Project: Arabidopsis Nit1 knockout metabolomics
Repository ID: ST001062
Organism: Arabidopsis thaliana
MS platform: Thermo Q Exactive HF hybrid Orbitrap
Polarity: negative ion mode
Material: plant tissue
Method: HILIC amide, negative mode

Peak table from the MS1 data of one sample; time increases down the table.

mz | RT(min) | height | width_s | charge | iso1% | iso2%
167.045 | 4.03 | 1.8e6 | 2 | 1 | 7 | 1
100.932 | 4.03 | 1.6e6 | 13 | - | - | -
129.018 | 4.03 | 1.0e6 | 7 | - | - | -
364.089 | 4.03 | 6.9e5 | 13 | - | - | -
464.178 | 4.03 | 5.7e5 | 12 | - | - | -
171.029 | 4.03 | 4.6e5 | 6 | 1 | 10 | -
175.060 | 4.03 | 4.2e5 | 22 | - | - | -
148.061 | 4.03 | 3.8e5 | 6 | - | - | -
213.017 | 4.03 | 3.7e5 | 7 | - | - | -
173.045 | 4.03 | 3.6e5 | 22 | - | - | -
447.188 | 4.03 | 2.8e5 | 28 | - | - | -
192.051 | 4.03 | 2.6e5 | 5 | - | - | -
100.003 | 4.04 | 3.1e6 | 5 | - | - | -
132.867 | 4.04 | 1.3e6 | 3 | - | - | -
231.931 | 4.04 | 6.3e5 | 39 | - | - | -
115.003 | 4.04 | 6.2e5 | 7 | - | - | -
111.008 | 4.04 | 3.5e5 | 9 | - | - | -
257.819 | 4.04 | 3.2e5 | 12 | - | - | -
181.071 | 4.05 | 3.7e6 | 6 | 1 | 8 | -
135.065 | 4.05 | 6.3e5 | 4 | 1 | 9 | -
171.042 | 4.05 | 3.8e5 | 5 | - | - | -
61.996 | 4.05 | 2.9e5 | 10 | - | - | -
61.978 | 4.05 | 2.7e5 | 9 | - | - | -
187.860 | 4.08 | 1.3e6 | 37 | 1 | 2 | -
255.822 | 4.08 | 2.8e5 | 31 | - | - | -
322.093 | 4.10 | 2.5e6 | 8 | 1 | 18 | 3
385.089 | 4.10 | 7.5e5 | 8 | 1 | 17 | 9
337.070 | 4.10 | 4.1e5 | 12 | 1 | 15 | 48
347.099 | 4.11 | 2.4e6 | 10 | 1 | 19 | 4
147.065 | 4.11 | 1.6e6 | 15 | - | - | -
350.037 | 4.11 | 6.8e5 | 9 | - | - | -
450.162 | 4.11 | 6.5e5 | 18 | - | - | -
186.113 | 4.11 | 5.1e5 | 14 | 1 | 9 | -
335.073 | 4.11 | 3.5e5 | 7 | 1 | 14 | -
177.040 | 4.13 | 1.3e6 | 13 | 1 | 7 | 4
115.002 | 4.13 | 8.6e5 | 6 | - | - | -
100.003 | 4.14 | 2.6e6 | 3 | - | - | -
387.166 | 4.14 | 2.1e6 | 7 | 1 | 23 | 4
404.120 | 4.14 | 9.8e5 | 6 | 1 | 18 | -
377.101 | 4.14 | 9.1e5 | 6 | 1 | 16 | 32
133.050 | 4.14 | 8.7e5 | 6 | 1 | 6 | -
424.146 | 4.14 | 7.2e5 | 6 | 1 | 20 | -
111.008 | 4.14 | 5.8e5 | 6 | - | - | -
103.002 | 4.15 | 8.2e5 | 2 | - | - | -
417.141 | 4.17 | 8.5e5 | 5 | - | - | -
71.012 | 4.18 | 1.8e6 | 2 | - | - | -
351.861 | 4.18 | 3.5e5 | 4 | - | - | -
85.028 | 4.19 | 2.1e6 | 2 | - | - | -
115.002 | 4.19 | 9.9e5 | 2 | - | - | -
100.003 | 4.20 | 3.6e6 | 9 | - | - | -
122.975 | 4.20 | 3.2e6 | 9 | - | - | -
287.041 | 4.20 | 2.9e6 | 12 | 1 | 13 | 2
89.023 | 4.20 | 1.8e6 | 7 | - | - | -
132.867 | 4.20 | 1.5e6 | 6 | - | - | -
243.051 | 4.20 | 7.6e5 | 12 | - | - | -
140.985 | 4.20 | 4.1e5 | 7 | - | - | -
189.076 | 4.20 | 3.3e5 | 5 | - | - | -
323.018 | 4.20 | 3.2e5 | 3 | - | - | -
353.859 | 4.20 | 3.2e5 | 4 | - | - | -
581.189 | 4.20 | 2.5e5 | 5 | - | - | -
293.035 | 4.20 | 3.3e5 | 8 | - | - | -
151.003 | 4.20 | 2.5e5 | 9 | - | - | -
145.013 | 4.22 | 2.6e6 | 3 | - | - | -
122.975 | 4.22 | 2.1e6 | 2 | - | - | -
127.002 | 4.23 | 4.0e5 | 3 | - | - | -
61.996 | 4.23 | 3.4e5 | 9 | - | - | -
101.023 | 4.24 | 1.3e6 | 4 | - | - | -
281.051 | 4.24 | 4.0e5 | 6 | - | - | -
217.071 | 4.24 | 2.6e5 | 6 | - | - | -
400.945 | 4.24 | 2.4e5 | 7 | - | - | -
140.009 | 4.25 | 9.9e5 | 3 | - | - | -
292.031 | 4.26 | 3.1e6 | 18 | - | - | -
72.992 | 4.26 | 2.7e6 | 8 | - | - | -
418.136 | 4.26 | 2.1e6 | 4 | 1 | 16 | -
132.867 | 4.26 | 1.9e6 | 3 | - | - | -
223.046 | 4.26 | 1.8e6 | 6 | - | - | -
115.002 | 4.26 | 1.5e6 | 11 | - | - | -
117.018 | 4.26 | 1.4e6 | 12 | - | - | -
134.864 | 4.26 | 1.2e6 | 27 | - | - | -
159.029 | 4.26 | 1.0e6 | 7 | - | - | -
87.007 | 4.26 | 9.3e5 | 11 | - | - | -
339.093 | 4.26 | 7.1e5 | 15 | - | - | -
63.503 | 4.26 | 6.2e5 | 14 | - | - | -
182.969 | 4.26 | 5.0e5 | 14 | - | - | -
373.022 | 4.26 | 4.5e5 | 3 | - | - | -
390.036 | 4.26 | 4.4e5 | 2 | - | - | -
553.178 | 4.26 | 3.7e5 | 3 | - | - | -
469.081 | 4.26 | 3.5e5 | 3 | - | - | -
315.885 | 4.26 | 3.3e5 | 3 | - | - | -
305.114 | 4.26 | 3.2e5 | 3 | - | - | -
213.017 | 4.26 | 3.1e5 | 3 | - | - | -
397.127 | 4.26 | 3.0e5 | 4 | - | - | -
199.097 | 4.26 | 3.0e5 | 3 | - | - | -
559.204 | 4.26 | 2.7e5 | 5 | - | - | -
309.102 | 4.26 | 2.5e5 | 3 | - | - | -
361.151 | 4.26 | 3.3e6 | 3 | 1 | 15 | -
208.985 | 4.26 | 2.8e6 | 5 | - | - | -
391.033 | 4.26 | 2.0e6 | 2 | 1 | 10 | -
228.051 | 4.26 | 1.7e6 | 3 | 1 | 19 | -
91.002 | 4.26 | 1.6e6 | 2 | - | - | -
248.023 | 4.26 | 1.4e6 | 3 | - | - | -
349.030 | 4.26 | 1.1e6 | 7 | - | - | -
73.028 | 4.26 | 1.0e6 | 10 | - | - | -
421.164 | 4.26 | 9.7e5 | 3 | 1 | 18 | 24
210.982 | 4.26 | 8.7e5 | 5 | - | - | -
275.041 | 4.26 | 7.3e5 | 7 | - | - | -
321.100 | 4.26 | 7.2e5 | 3 | - | - | -
287.004 | 4.26 | 7.1e5 | 7 | - | - | -
116.927 | 4.26 | 6.4e5 | 9 | - | - | -
377.054 | 4.26 | 6.3e5 | 2 | - | - | -
136.862 | 4.26 | 5.6e5 | 19 | - | - | -
127.003 | 4.26 | 5.3e5 | 7 | - | - | -
315.003 | 4.26 | 5.2e5 | 6 | - | - | -
353.858 | 4.26 | 4.0e5 | 3 | - | - | -
120.995 | 4.26 | 3.9e5 | 6 | - | - | -
272.078 | 4.26 | 3.9e5 | 3 | - | - | -
300.017 | 4.26 | 3.7e5 | 4 | - | - | -
238.028 | 4.26 | 3.7e5 | 9 | - | - | -
421.128 | 4.26 | 3.6e5 | 3 | - | - | -
63.505 | 4.26 | 3.5e5 | 13 | - | - | -
88.987 | 4.26 | 3.2e5 | 6 | - | - | -
437.159 | 4.26 | 3.1e5 | 4 | - | - | -
155.009 | 4.26 | 3.1e5 | 5 | - | - | -
67.018 | 4.26 | 3.1e5 | 10 | - | - | -
386.154 | 4.26 | 3.0e5 | 4 | - | - | -
309.046 | 4.26 | 3.0e5 | 8 | - | - | -
130.997 | 4.26 | 3.0e5 | 2 | - | - | -
256.970 | 4.26 | 2.9e5 | 4 | - | - | -
295.086 | 4.26 | 2.8e5 | 3 | - | - | -
290.945 | 4.26 | 2.8e5 | 5 | - | - | -
94.980 | 4.26 | 2.7e5 | 3 | - | - | -
245.007 | 4.26 | 2.5e5 | 4 | - | - | -
289.057 | 4.26 | 2.5e5 | 2 | - | - | -
351.057 | 4.27 | 3.6e5 | 6 | - | - | -
212.075 | 4.28 | 3.9e6 | 162 | - | - | -
68.997 | 4.28 | 3.0e5 | 9 | - | - | -
80.915 | 4.29 | 4.9e5 | 2 | - | - | -
83.013 | 4.29 | 2.7e6 | 6 | - | - | -
383.047 | 4.29 | 2.7e6 | 8 | 1 | 14 | -
91.002 | 4.29 | 1.6e6 | 2 | - | - | -
124.987 | 4.29 | 1.0e6 | 9 | - | - | -
172.966 | 4.29 | 5.9e5 | 5 | - | - | -
86.032 | 4.29 | 3.3e5 | 9 | - | - | -
147.029 | 4.30 | 1.6e6 | 7 | - | - | -
192.022 | 4.30 | 6.2e5 | 11 | - | - | -
145.002 | 4.30 | 5.1e5 | 8 | - | - | -
173.001 | 4.30 | 4.2e5 | 6 | - | - | -
86.756 | 4.30 | 3.5e5 | 7 | - | - | -
142.991 | 4.30 | 3.2e5 | 10 | - | - | -
142.966 | 4.30 | 3.2e5 | 7 | - | - | -
166.995 | 4.30 | 2.9e5 | 3 | - | - | -
146.017 | 4.30 | 2.8e5 | 7 | - | - | -
227.056 | 4.30 | 2.8e5 | 5 | - | - | -
143.003 | 4.30 | 2.7e5 | 8 | - | - | -
100.003 | 4.31 | 2.5e6 | 3 | - | - | -
78.917 | 4.31 | 1.8e6 | 3 | - | - | -
259.119 | 4.31 | 6.6e5 | 4 | - | - | -
465.113 | 4.31 | 2.5e5 | 4 | - | - | -
176.817 | 4.32 | 5.8e5 | 7 | - | - | -
173.051 | 4.32 | 4.4e5 | 5 | - | - | -
143.030 | 4.32 | 2.8e5 | 3 | - | - | -
78.918 | 4.33 | 3.1e6 | 4 | - | - | -
83.013 | 4.33 | 2.1e6 | 5 | 1 | 6 | -
147.029 | 4.33 | 1.1e6 | 5 | - | - | -
178.814 | 4.33 | 1.1e6 | 7 | - | - | -
815.499 | 4.33 | 5.5e5 | 3 | 1 | 42 | -
67.736 | 4.33 | 3.2e5 | 5 | - | - | -
68.236 | 4.33 | 3.1e5 | 5 | - | - | -
80.915 | 4.34 | 3.5e6 | 5 | - | - | -
143.034 | 4.34 | 7.3e5 | 5 | - | - | -
335.062 | 4.34 | 3.1e5 | 6 | - | - | -
204.791 | 4.34 | 2.5e5 | 4 | - | - | -
222.764 | 4.35 | 8.3e5 | 4 | - | - | -
72.992 | 4.35 | 1.8e6 | 1 | - | - | -
224.763 | 4.35 | 6.4e5 | 4 | - | - | -
290.955 | 4.35 | 3.8e5 | 4 | - | - | -
206.789 | 4.35 | 3.5e5 | 4 | - | - | -
423.049 | 4.35 | 3.5e5 | 3 | - | - | -
421.050 | 4.35 | 3.2e5 | 3 | - | - | -
135.044 | 4.35 | 2.8e5 | 5 | - | - | -
220.766 | 4.36 | 3.8e5 | 4 | - | - | -
377.101 | 4.36 | 3.3e5 | 5 | - | - | -
404.120 | 4.36 | 3.1e5 | 3 | - | - | -
100.003 | 4.37 | 2.5e6 | 4 | - | - | -
417.141 | 4.37 | 1.0e6 | 4 | - | - | -
296.034 | 4.37 | 5.7e5 | 16 | - | - | -
288.957 | 4.37 | 3.2e5 | 3 | - | - | -
448.146 | 4.37 | 2.6e5 | 6 | - | - | -
119.049 | 4.37 | 2.6e5 | 4 | - | - | -
89.023 | 4.37 | 1.1e6 | 6 | - | - | -
134.046 | 4.37 | 7.3e5 | 2 | - | - | -
180.812 | 4.37 | 4.7e5 | 7 | - | - | -
100.003 | 4.39 | 2.3e6 | 2 | - | - | -
132.867 | 4.39 | 1.1e6 | 2 | - | - | -
72.992 | 4.40 | 1.8e6 | 9 | - | - | -
104.006 | 4.40 | 4.9e5 | 22 | - | - | -
345.119 | 4.40 | 1.6e6 | 6 | 1 | 14 | -
132.867 | 4.40 | 1.4e6 | 1 | - | - | -
295.103 | 4.40 | 2.9e5 | 5 | - | - | -
91.002 | 4.42 | 1.9e6 | 13 | - | - | -
100.003 | 4.44 | 2.5e6 | 2 | - | - | -
132.867 | 4.44 | 1.8e6 | 3 | - | - | -
134.894 | 4.44 | 2.7e5 | 13 | - | - | -
319.130 | 4.44 | 2.5e5 | 6 | - | - | -
100.003 | 4.46 | 2.1e6 | 3 | - | - | -
209.066 | 4.46 | 8.4e5 | 8 | 1 | 10 | -
521.203 | 4.46 | 7.5e5 | 5 | 1 | 27 | -
122.975 | 4.47 | 1.4e6 | 5 | - | - | -
584.199 | 4.47 | 2.6e5 | 4 | 1 | 32 | -
309.083 | 4.48 | 3.3e5 | 6 | 1 | 16 | -
163.060 | 4.49 | 4.7e5 | 17 | - | - | -
71.013 | 4.49 | 1.3e6 | 2 | - | - | -
112.987 | 4.51 | 2.5e6 | 8 | - | - | -
160.061 | 4.51 | 1.1e6 | 4 | 1 | 8 | -
142.050 | 4.51 | 9.7e5 | 4 | 1 | 7 | -
197.807 | 4.51 | 8.8e5 | 11 | - | - | -
195.810 | 4.51 | 6.3e5 | 12 | - | - | -
199.804 | 4.51 | 4.0e5 | 12 | - | - | -
344.099 | 4.51 | 2.9e5 | 7 | - | - | -
100.003 | 4.52 | 2.0e6 | 7 | - | - | -
186.113 | 4.56 | 2.7e5 | 23 | - | - | -
91.002 | 4.57 | 1.7e6 | 4 | 1 | 4 | -
581.188 | 4.57 | 2.7e5 | 5 | 1 | 41 | -
190.928 | 4.58 | 2.7e5 | 19 | - | - | -
146.938 | 4.58 | 2.7e5 | 16 | - | - | -
323.098 | 4.61 | 8.5e5 | 6 | 1 | 13 | -
392.193 | 4.61 | 2.9e5 | 5 | 1 | 19 | -
211.028 | 4.61 | 2.7e5 | 3 | - | - | -
147.065 | 4.62 | 1.0e6 | 5 | 1 | 8 | -
187.860 | 4.62 | 9.8e5 | 9 | 1 | 3 | 61
146.965 | 4.62 | 9.8e5 | 14 | - | - | -
162.939 | 4.62 | 6.5e5 | 14 | - | - | -
301.106 | 4.62 | 2.9e5 | 5 | - | - | -
272.026 | 4.62 | 2.7e5 | 17 | - | - | -
177.040 | 4.62 | 2.5e5 | 7 | - | - | -
167.055 | 4.63 | 3.2e6 | 4 | 1 | 6 | -
132.867 | 4.63 | 1.8e6 | 8 | - | - | -
72.992 | 4.63 | 1.8e6 | 8 | - | - | -
325.114 | 4.63 | 1.7e6 | 7 | - | - | -
134.864 | 4.63 | 1.2e6 | 25 | - | - | -
214.880 | 4.63 | 6.3e5 | 9 | - | - | -
291.072 | 4.63 | 6.2e5 | 17 | 1 | 14 | -
160.841 | 4.63 | 6.1e5 | 13 | - | - | -
162.838 | 4.63 | 5.3e5 | 17 | - | - | -
136.862 | 4.63 | 5.2e5 | 25 | - | - | -
322.093 | 4.63 | 4.9e5 | 5 | - | - | -
128.958 | 4.63 | 4.7e5 | 34 | - | - | -
342.104 | 4.63 | 4.1e5 | 3 | - | - | -
228.124 | 4.63 | 3.2e5 | 13 | - | - | -
315.085 | 4.63 | 3.0e5 | 3 | - | - | -
179.038 | 4.63 | 2.6e5 | 9 | - | - | -
359.135 | 4.63 | 3.2e5 | 5 | 1 | 21 | -
101.023 | 4.64 | 7.5e5 | 3 | - | - | -
239.077 | 4.66 | 1.4e6 | 5 | 1 | 9 | -
321.064 | 4.66 | 4.3e5 | 4 | - | - | -
326.118 | 4.66 | 2.9e5 | 4 | - | - | -
61.978 | 4.66 | 2.5e5 | 7 | - | - | -
144.001 | 4.66 | 2.1e6 | 2 | - | - | -
226.932 | 4.66 | 4.0e5 | 4 | - | - | -
99.009 | 4.66 | 3.4e5 | 1 | - | - | -
253.939 | 4.66 | 3.3e5 | 10 | - | - | -
91.002 | 4.67 | 1.7e6 | 5 | - | - | -
83.013 | 4.68 | 3.4e6 | 2 | 1 | 6 | -
192.022 | 4.68 | 8.9e5 | 7 | - | - | -
182.969 | 4.68 | 5.9e5 | 9 | - | - | -
176.027 | 4.68 | 4.8e5 | 4 | - | - | -
240.996 | 4.68 | 4.1e5 | 4 | - | - | -
359.099 | 4.68 | 3.8e5 | 7 | - | - | -
256.971 | 4.68 | 3.7e5 | 7 | - | - | -
185.008 | 4.68 | 2.7e5 | 4 | - | - | -
115.002 | 4.69 | 1.3e6 | 7 | - | - | -
73.028 | 4.69 | 1.1e6 | 3 | - | - | -
67.018 | 4.69 | 4.2e5 | 6 | - | - | -
68.997 | 4.69 | 3.2e5 | 8 | - | - | -
72.992 | 4.69 | 1.3e6 | 3 | - | - | -
87.007 | 4.69 | 1.0e6 | 6 | - | - | -
100.932 | 4.69 | 8.7e5 | 9 | - | - | -
166.995 | 4.69 | 3.9e5 | 5 | - | - | -
208.985 | 4.70 | 4.2e6 | 6 | 1 | 7 | 31
383.047 | 4.70 | 3.8e6 | 4 | 1 | 16 | -
385.151 | 4.70 | 2.5e6 | 4 | 1 | 19 | -
101.023 | 4.70 | 2.2e6 | 4 | - | - | -
122.975 | 4.70 | 2.1e6 | 7 | - | - | -
147.029 | 4.70 | 2.1e6 | 5 | 1 | 5 | -
418.136 | 4.70 | 1.7e6 | 8 | 1 | 22 | -
391.033 | 4.70 | 1.5e6 | 3 | - | - | -
124.987 | 4.70 | 1.4e6 | 4 | - | - | -
287.004 | 4.70 | 9.6e5 | 5 | - | - | -
275.041 | 4.70 | 9.0e5 | 4 | - | - | -
63.503 | 4.70 | 8.4e5 | 9 | - | - | -
116.927 | 4.70 | 6.0e5 | 13 | - | - | -
127.003 | 4.70 | 5.8e5 | 6 | - | - | -
373.022 | 4.70 | 5.6e5 | 4 | - | - | -
86.756 | 4.70 | 5.4e5 | 4 | - | - | -
194.045 | 4.70 | 5.2e5 | 2 | - | - | -
63.505 | 4.70 | 4.6e5 | 9 | - | - | -
400.945 | 4.70 | 4.3e5 | 5 | - | - | -
390.036 | 4.70 | 4.0e5 | 5 | - | - | -
88.987 | 4.70 | 4.0e5 | 8 | - | - | -
189.003 | 4.70 | 4.0e5 | 7 | - | - | -
122.024 | 4.70 | 3.4e5 | 8 | - | - | -
133.013 | 4.70 | 3.2e5 | 14 | - | - | -
315.003 | 4.70 | 3.2e5 | 4 | - | - | -
430.121 | 4.70 | 2.9e5 | 3 | - | - | -
165.018 | 4.70 | 2.6e5 | 3 | - | - | -
170.993 | 4.70 | 2.5e5 | 5 | - | - | -
565.050 | 4.70 | 2.4e5 | 2 | - | - | -
521.203 | 4.71 | 3.4e5 | 4 | - | - | -
130.050 | 4.72 | 9.5e5 | 8 | - | - | -
322.078 | 4.72 | 5.8e5 | 5 | - | - | -
155.034 | 4.72 | 3.0e5 | 5 | - | - | -
100.003 | 4.72 | 2.2e6 | 2 | - | - | -
101.023 | 4.72 | 1.9e6 | 3 | - | - | -
256.020 | 4.72 | 1.8e6 | 9 | - | - | -
72.992 | 4.72 | 1.5e6 | 4 | - | - | -
220.018 | 4.72 | 1.1e6 | 7 | - | - | -
330.083 | 4.72 | 7.3e5 | 7 | - | - | -
245.007 | 4.72 | 5.9e5 | 7 | - | - | -
281.088 | 4.72 | 5.7e5 | 7 | - | - | -
163.024 | 4.72 | 4.8e5 | 23 | - | - | -
392.193 | 4.72 | 3.2e5 | 3 | - | - | -
259.119 | 4.72 | 2.8e5 | 4 | - | - | -
63.991 | 4.72 | 2.8e5 | 8 | - | - | -
290.945 | 4.72 | 2.8e5 | 6 | - | - | -
115.069 | 4.73 | 1.5e6 | 3 | - | - | -
130.997 | 4.73 | 2.4e5 | 5 | - | - | -
272.026 | 4.74 | 2.9e5 | 8 | - | - | -
173.048 | 4.74 | 2.8e5 | 4 | - | - | -
227.055 | 4.74 | 2.5e5 | 4 | - | - | -
237.040 | 4.75 | 3.3e6 | 4 | 1 | 13 | -
304.068 | 4.75 | 1.3e6 | 12 | - | - | -
414.104 | 4.75 | 7.2e5 | 6 | 1 | 23 | -
301.093 | 4.75 | 3.0e5 | 3 | - | - | -
369.119 | 4.75 | 2.4e5 | 3 | - | - | -
347.098 | 4.75 | 2.4e5 | 6 | - | - | -
91.002 | 4.75 | 1.6e6 | 2 | - | - | -
100.003 | 4.76 | 1.7e6 | 2 | - | - | -
164.001 | 4.76 | 2.6e5 | 6 | - | - | -
222.077 | 4.77 | 1.5e6 | 5 | - | - | -
243.062 | 4.77 | 1.3e6 | 5 | 1 | 12 | -
289.068 | 4.77 | 6.1e5 | 5 | - | - | -
306.058 | 4.77 | 4.7e5 | 5 | - | - | -
345.119 | 4.77 | 4.3e5 | 5 | 1 | 24 | -
74.990 | 4.77 | 4.1e5 | 5 | - | - | -
381.083 | 4.77 | 3.4e5 | 10 | - | - | -
291.083 | 4.77 | 3.3e5 | 4 | - | - | -
379.069 | 4.77 | 3.2e5 | 4 | - | - | -
279.039 | 4.77 | 3.2e5 | 3 | - | - | -
396.094 | 4.77 | 2.7e5 | 4 | - | - | -
356.030 | 4.77 | 2.7e5 | 5 | - | - | -
189.857 | 4.78 | 2.5e5 | 3 | - | - | -
214.880 | 4.78 | 2.5e5 | 4 | - | - | -
312.095 | 4.78 | 6.0e5 | 5 | - | - | -
197.056 | 4.78 | 5.4e5 | 5 | - | - | -
187.860 | 4.78 | 3.6e5 | 5 | - | - | -
72.992 | 4.79 | 9.9e5 | 2 | - | - | -
367.063 | 4.79 | 3.3e5 | 6 | - | - | -
179.055 | 4.82 | 5.9e5 | 8 | - | - | -
100.003 | 4.83 | 1.9e6 | 11 | - | - | -
72.992 | 4.83 | 1.1e6 | 5 | - | - | -
327.130 | 4.83 | 5.6e5 | 7 | 1 | 16 | -
146.965 | 4.83 | 3.7e5 | 7 | - | - | -
119.034 | 4.83 | 2.5e5 | 8 | - | - | -
379.125 | 4.84 | 3.9e5 | 7 | 1 | 23 | -
149.045 | 4.84 | 3.4e5 | 8 | - | - | -
121.028 | 4.86 | 1.1e6 | 2 | - | - | -
311.135 | 4.87 | 3.6e6 | 5 | 1 | 12 | -
147.065 | 4.87 | 1.5e6 | 5 | 1 | 5 | -
433.208 | 4.87 | 1.1e6 | 6 | 1 | 18 | -
339.093 | 4.87 | 1.0e6 | 6 | 1 | 13 | -
83.013 | 4.87 | 8.4e5 | 4 | - | - | -
228.083 | 4.87 | 5.4e5 | 7 | - | - | -
369.177 | 4.87 | 5.0e5 | 5 | 1 | 13 | -
325.078 | 4.87 | 5.0e5 | 6 | - | - | -
449.203 | 4.87 | 4.7e5 | 9 | - | - | -
179.038 | 4.87 | 4.6e5 | 5 | - | - | -
444.137 | 4.87 | 3.9e5 | 2 | - | - | -
389.124 | 4.87 | 3.6e5 | 5 | - | - | -
158.045 | 4.87 | 3.2e5 | 10 | - | - | -
335.135 | 4.87 | 2.8e5 | 4 | - | - | -
112.987 | 4.88 | 4.1e6 | 2 | 1 | 5 | -
114.018 | 4.88 | 2.5e5 | 13 | - | - | -
145.013 | 4.88 | 1.8e6 | 17 | - | - | -
122.032 | 4.90 | 5.2e5 | 2 | - | - | -
103.002 | 4.91 | 3.2e6 | 6 | - | - | -
112.987 | 4.91 | 3.0e6 | 11 | 1 | 4 | -
551.178 | 4.91 | 2.0e6 | 6 | 1 | 27 | 7
614.174 | 4.91 | 2.5e5 | 5 | - | - | -
403.136 | 4.92 | 2.6e5 | 3 | - | - | -
213.078 | 4.93 | 4.5e5 | 34 | - | - | -
577.157 | 4.94 | 2.6e6 | 4 | 1 | 30 | 7
429.068 | 4.94 | 2.2e6 | 4 | 1 | 20 | 3
115.002 | 4.94 | 1.8e6 | 5 | 1 | 5 | -
352.104 | 4.94 | 7.3e5 | 9 | - | - | -
640.153 | 4.95 | 5.8e5 | 4 | 1 | 34 | -
469.081 | 4.95 | 2.7e5 | 3 | - | - | -
117.018 | 4.96 | 4.0e6 | 4 | 1 | 5 | -
89.023 | 4.96 | 3.4e6 | 4 | 1 | 3 | -
71.013 | 4.96 | 2.5e6 | 5 | - | - | -
161.008 | 4.96 | 1.5e6 | 4 | 1 | 5 | -
